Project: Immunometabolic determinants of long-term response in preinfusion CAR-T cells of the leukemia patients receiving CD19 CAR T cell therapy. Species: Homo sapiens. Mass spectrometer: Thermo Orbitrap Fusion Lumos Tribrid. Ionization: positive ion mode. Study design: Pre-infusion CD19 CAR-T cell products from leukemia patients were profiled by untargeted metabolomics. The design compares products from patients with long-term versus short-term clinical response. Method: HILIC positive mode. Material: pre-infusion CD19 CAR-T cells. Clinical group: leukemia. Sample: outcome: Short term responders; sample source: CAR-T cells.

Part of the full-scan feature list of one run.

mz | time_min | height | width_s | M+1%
303.9920 | 9.74 | 2.9e5 | 15 | 26
322.0026 | 9.74 | 2.5e5 | 15 | -
420.9303 | 9.74 | 2.1e5 | 17 | -
267.0478 | 9.74 | 1.9e5 | 14 | 29
183.0616 | 9.74 | 7.4e5 | 19 | -
299.9866 | 9.74 | 4.4e5 | 22 | -
281.9391 | 9.74 | 3.4e5 | 27 | -
240.0120 | 9.74 | 2.6e5 | 23 | -
138.0274 | 9.74 | 2.6e5 | 15 | 18
307.0128 | 9.74 | 1.7e5 | 14 | -
319.9695 | 9.74 | 1.5e5 | 20 | -
185.0590 | 9.74 | 1.1e5 | 19 | -
337.9423 | 9.74 | 1.0e5 | 22 | -
347.0160 | 9.74 | 1.0e5 | 10 | -
323.0039 | 9.74 | 9.4e4 | 13 | -
259.9571 | 9.75 | 1.0e6 | 23 | -
266.0361 | 9.75 | 8.1e5 | 14 | 22
307.0628 | 9.75 | 6.3e5 | 14 | 30
284.0467 | 9.75 | 5.1e5 | 14 | 28
202.0562 | 9.75 | 4.2e5 | 16 | -
345.0184 | 9.75 | 3.1e5 | 16 | -
301.9828 | 9.75 | 2.3e5 | 19 | -
382.9742 | 9.75 | 2.1e5 | 16 | 42
247.0042 | 9.75 | 1.6e5 | 24 | -
261.9546 | 9.75 | 1.6e5 | 18 | -
221.0173 | 9.75 | 1.3e5 | 15 | -
344.9684 | 9.75 | 1.1e5 | 15 | -
184.0568 | 9.75 | 1.0e5 | 21 | -
282.9885 | 9.76 | 1.5e5 | 23 | -
477.8802 | 9.76 | 1.2e5 | 17 | -
123.0403 | 9.77 | 2.7e5 | 19 | -
160.0455 | 9.77 | 2.6e5 | 22 | -
341.9477 | 9.77 | 1.4e5 | 15 | -
202.9565 | 9.77 | 9.3e4 | 26 | -
143.0357 | 9.78 | 4.1e5 | 19 | 10
282.0137 | 9.78 | 3.3e5 | 16 | -
125.0251 | 9.78 | 2.6e5 | 20 | -
205.0040 | 9.78 | 2.2e5 | 25 | -
346.0197 | 9.78 | 1.1e5 | 16 | -
127.0866 | 9.79 | 4.4e5 | 11 | -
74.0964 | 9.80 | 7.5e5 | 2 | -
87.0916 | 9.80 | 7.0e5 | 5 | -
167.0550 | 9.80 | 1.5e5 | 17 | -
129.1022 | 9.81 | 4.5e5 | 14 | -
74.0964 | 9.82 | 8.0e5 | 6 | -
201.9962 | 9.82 | 1.2e5 | 12 | -
87.0916 | 9.83 | 7.2e5 | 5 | -
220.9673 | 9.83 | 1.3e5 | 26 | -
123.0553 | 9.84 | 1.0e6 | 13 | -
175.9853 | 9.84 | 3.3e5 | 97 | -
179.9908 | 9.84 | 2.2e5 | 19 | -
275.0249 | 9.84 | 1.6e5 | 23 | -
324.0153 | 9.85 | 1.3e5 | 22 | -
143.0384 | 9.86 | 1.1e5 | 21 | -
98.0712 | 9.88 | 4.6e5 | 2 | -
202.0001 | 9.88 | 2.2e5 | 23 | -
123.0553 | 9.89 | 9.1e5 | 4 | -
243.9834 | 9.89 | 3.1e5 | 28 | -
137.0709 | 9.89 | 1.5e5 | 24 | -
200.0046 | 9.90 | 2.5e5 | 95 | -
87.0917 | 9.91 | 6.7e5 | 4 | -
137.0651 | 9.93 | 3.3e5 | 11 | -
202.9942 | 9.93 | 2.1e5 | 90 | -
96.0443 | 9.95 | 4.8e5 | 10 | -
157.9746 | 9.96 | 7.7e5 | 105 | -
177.9808 | 9.98 | 1.5e5 | 90 | -
139.9879 | 9.99 | 6.4e5 | 97 | -
98.0712 | 10.00 | 4.3e5 | 3 | -
236.9571 | 10.00 | 4.1e5 | 87 | -
159.9700 | 10.00 | 3.1e5 | 101 | -
238.9526 | 10.00 | 1.7e5 | 86 | -
125.0709 | 10.01 | 3.4e5 | 42 | -
87.0917 | 10.06 | 7.8e5 | 8 | -
96.0443 | 10.06 | 4.8e5 | 7 | 8
127.0866 | 10.06 | 4.3e5 | 8 | -
137.0709 | 10.06 | 1.4e5 | 14 | -
337.1720 | 10.10 | 9.0e4 | 28 | -
83.0603 | 10.11 | 4.3e5 | 5 | -
124.0869 | 10.11 | 3.7e5 | 4 | -
98.0712 | 10.12 | 8.9e5 | 2 | -
74.0964 | 10.13 | 7.6e5 | 11 | 5
129.1022 | 10.14 | 4.4e5 | 11 | -
83.0603 | 10.14 | 4.3e5 | 4 | -
289.9807 | 10.14 | 3.6e5 | 4 | -
262.9070 | 10.14 | 1.4e5 | 71 | -
314.9059 | 10.14 | 1.4e5 | 4 | -
425.9315 | 10.14 | 1.4e5 | 6 | -
294.0058 | 10.14 | 1.3e5 | 10 | -
291.9762 | 10.14 | 1.2e5 | 15 | -
387.9575 | 10.14 | 9.0e4 | 9 | -
74.0964 | 10.18 | 6.7e5 | 4 | -
96.0443 | 10.20 | 6.0e5 | 12 | -
137.0651 | 10.20 | 3.3e5 | 32 | -
99.0552 | 10.20 | 3.0e5 | 47 | -
83.0603 | 10.23 | 4.1e5 | 4 | -
98.0712 | 10.26 | 7.6e5 | 2 | -
74.0964 | 10.26 | 6.7e5 | 8 | -
124.0869 | 10.26 | 3.4e5 | 4 | -
98.0712 | 10.34 | 7.6e5 | 3 | -
96.0443 | 10.34 | 5.4e5 | 4 | 7
137.0709 | 10.38 | 1.9e5 | 18 | -
74.0964 | 10.39 | 5.7e5 | 10 | -
90.0913 | 10.39 | 5.4e5 | 4 | -
129.1022 | 10.40 | 5.6e5 | 16 | -
98.0712 | 10.42 | 9.2e5 | 3 | -
90.0913 | 10.47 | 4.9e5 | 3 | -
96.0443 | 10.48 | 4.8e5 | 3 | -
96.0443 | 10.53 | 5.0e5 | 3 | -
163.1329 | 10.53 | 1.3e5 | 120 | -
74.0964 | 10.57 | 5.0e5 | 3 | -
124.0869 | 10.59 | 6.8e5 | 8 | -
167.9641 | 10.59 | 9.2e4 | 34 | -
83.0603 | 10.61 | 4.4e5 | 20 | -
98.0712 | 10.62 | 8.8e5 | 3 | -
74.0964 | 10.63 | 6.2e5 | 11 | -
96.0443 | 10.63 | 5.5e5 | 4 | -
206.9919 | 10.63 | 9.6e4 | 39 | -
90.0913 | 10.64 | 5.4e5 | 11 | -
129.1022 | 10.64 | 5.3e5 | 10 | -
178.2839 | 10.66 | 1.0e5 | 12 | -
331.0025 | 10.67 | 1.2e5 | 110 | -
83.0603 | 10.69 | 4.7e5 | 2 | -
125.0709 | 10.69 | 3.8e5 | 31 | -
98.0712 | 10.71 | 8.3e5 | 6 | -
90.0913 | 10.72 | 5.6e5 | 3 | -
129.1022 | 10.73 | 5.6e5 | 5 | -
327.0083 | 10.74 | 3.8e5 | 129 | -
371.1013 | 10.76 | 1.5e5 | 132 | -
129.1022 | 10.76 | 6.5e5 | 3 | -
96.0443 | 10.76 | 6.1e5 | 6 | -
125.0709 | 10.77 | 4.4e5 | 7 | -
90.0913 | 10.79 | 6.8e5 | 4 | -
204.9947 | 10.81 | 1.7e5 | 57 | -
196.0040 | 10.81 | 1.6e5 | 44 | -
165.9653 | 10.81 | 1.5e5 | 41 | -
158.9725 | 10.81 | 1.5e5 | 70 | -
104.9923 | 10.81 | 1.5e5 | 33 | -
314.9060 | 10.81 | 1.3e5 | 4 | -
280.9543 | 10.81 | 1.0e5 | 29 | -
425.9315 | 10.81 | 9.9e4 | 7 | -
98.0712 | 10.83 | 9.8e5 | 2 | -
100.0757 | 10.83 | 4.3e5 | 83 | -
137.0709 | 10.84 | 2.2e5 | 32 | -
74.0964 | 10.84 | 6.8e5 | 6 | -
329.0054 | 10.84 | 3.8e5 | 131 | -
163.9684 | 10.85 | 2.4e5 | 45 | -
98.9841 | 10.85 | 1.8e5 | 132 | -
90.0913 | 10.86 | 7.8e5 | 4 | -
175.0012 | 10.86 | 1.6e5 | 105 | -
371.3156 | 10.87 | 1.2e5 | 128 | -
124.0869 | 10.90 | 5.5e5 | 2 | -
99.0553 | 10.90 | 3.8e5 | 48 | -
199.9990 | 10.90 | 2.2e5 | 124 | -
113.0709 | 10.91 | 5.1e5 | 84 | -
90.0913 | 10.91 | 9.1e5 | 4 | -
74.0964 | 10.91 | 6.5e5 | 4 | -
83.0603 | 10.91 | 5.5e5 | 13 | 7
104.0706 | 10.91 | 5.1e5 | 85 | -
171.0764 | 10.92 | 1.3e5 | 118 | -
96.0443 | 10.93 | 7.9e5 | 10 | -
113.0709 | 10.94 | 5.3e5 | 3 | -
74.0964 | 10.95 | 6.2e5 | 3 | -
95.0603 | 10.95 | 4.2e5 | 89 | -
83.0603 | 10.96 | 5.6e5 | 3 | -
237.9789 | 10.96 | 3.4e5 | 57 | -
154.9774 | 10.96 | 3.0e5 | 105 | -
315.9641 | 10.96 | 1.4e5 | 47 | -
124.0869 | 10.97 | 5.2e5 | 3 | -
96.0443 | 10.98 | 7.6e5 | 3 | -
112.0393 | 10.98 | 9.3e4 | 63 | -
74.0964 | 11.02 | 6.4e5 | 3 | 5
83.0603 | 11.03 | 5.8e5 | 3 | -
86.0600 | 11.03 | 4.1e5 | 60 | -
113.0709 | 11.04 | 6.3e5 | 5 | -
95.0603 | 11.04 | 4.1e5 | 4 | -
183.0766 | 11.05 | 1.1e5 | 61 | -
159.0764 | 11.05 | 9.9e4 | 71 | -
100.0757 | 11.07 | 4.9e5 | 30 | -
124.0586 | 11.07 | 1.3e5 | 37 | -
195.9683 | 11.08 | 1.8e5 | 66 | -
354.8669 | 11.08 | 9.6e4 | 61 | -
83.0603 | 11.09 | 6.5e5 | 4 | 6
113.0709 | 11.09 | 6.3e5 | 2 | 7
90.0913 | 11.10 | 1.0e6 | 12 | -
104.0706 | 11.10 | 5.8e5 | 13 | -
147.1129 | 11.11 | 3.9e5 | 60 | -
114.0549 | 11.11 | 2.4e5 | 73 | -
116.0705 | 11.11 | 2.2e5 | 86 | -
173.0921 | 11.11 | 1.7e5 | 73 | -
124.0869 | 11.12 | 6.8e5 | 6 | 7
155.0815 | 11.12 | 3.5e5 | 83 | -
185.0922 | 11.12 | 3.1e5 | 96 | -
128.0706 | 11.12 | 1.3e5 | 69 | -
127.0502 | 11.12 | 9.3e4 | 90 | -
93.0214 | 11.13 | 2.5e5 | 77 | -
89.0709 | 11.14 | 1.4e5 | 66 | -
83.0603 | 11.18 | 6.6e5 | 4 | -
218.9843 | 11.19 | 4.8e5 | 61 | -
275.9346 | 11.19 | 2.8e5 | 72 | -
182.0319 | 11.19 | 1.5e5 | 48 | -
